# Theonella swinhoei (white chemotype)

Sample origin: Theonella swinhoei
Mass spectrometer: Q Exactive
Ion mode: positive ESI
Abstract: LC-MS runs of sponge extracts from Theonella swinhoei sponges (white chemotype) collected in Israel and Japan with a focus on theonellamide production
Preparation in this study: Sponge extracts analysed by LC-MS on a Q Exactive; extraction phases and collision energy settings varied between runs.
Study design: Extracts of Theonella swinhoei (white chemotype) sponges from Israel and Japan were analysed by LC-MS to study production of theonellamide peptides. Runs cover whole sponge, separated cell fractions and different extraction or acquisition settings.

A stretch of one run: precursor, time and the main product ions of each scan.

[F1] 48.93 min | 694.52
m/z          I
=========================
157.122      416
171.138      636
172.142      287
175.133      919
199.169      412
227.200      999
233.175      482
255.231      431
283.263      644
284.266      657

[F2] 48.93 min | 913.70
m/z          I
=========================
227.200      935
228.204      167
229.207      15
255.232      999
256.235      194
257.238      19
259.169      17
911.624      17

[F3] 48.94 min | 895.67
m/z          I
=========================
225.043      15
227.200      924
228.204      143
233.175      41
255.232      999
256.235      171
299.062      24
307.263      31
355.070      19
359.028      20

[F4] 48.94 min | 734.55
m/z          I
=========================
157.122      22
171.138      844
172.141      97
175.133      65
227.200      88
233.174      31
276.232      21
309.278      999
310.282      241
328.284      65

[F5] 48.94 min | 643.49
m/z          I
=========================
133.086      130
157.122      428
175.133      999
233.175      469
264.269      156
291.216      104
307.264      190
562.482      317
563.483      118
621.419      104

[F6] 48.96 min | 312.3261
m/z          I
=========================
57.071       168
69.071       177
71.086       141
81.071       108
83.086       164
85.102       87
95.086       120
97.102       138
109.101      75
312.326      999

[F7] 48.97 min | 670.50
m/z          I
=========================
157.122      148
175.133      397
227.200      354
233.174      186
285.009      467
299.061      335
355.070      501
356.070      190
359.028      251
670.494      999

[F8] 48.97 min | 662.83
m/z          I
=========================
157.122      18
175.133      48
199.169      702
227.200      999
228.204      12
233.174      21
255.231      888
256.235      12
264.268      18
278.284      14

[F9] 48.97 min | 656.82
m/z          I
=========================
149.023      101
157.122      420
175.133      999
227.200      318
233.175      493
264.269      108
291.216      114
307.263      155
576.496      312
577.500      114

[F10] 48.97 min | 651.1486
m/z          I
=========================
175.133      228
227.200      178
228.204      109
233.175      107
255.232      112
256.235      111
264.268      999
265.272      220
278.284      322
312.326      108

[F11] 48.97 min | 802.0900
m/z          I
=========================
167.034      209
175.133      393
184.073      271
199.169      221
219.174      333
227.200      154
233.175      199
301.141      278
307.263      347
413.266      999

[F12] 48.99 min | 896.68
m/z          I
=========================
227.200      935
228.204      171
229.206      17
233.175      16
255.232      999
256.235      208
257.238      19
307.262      14
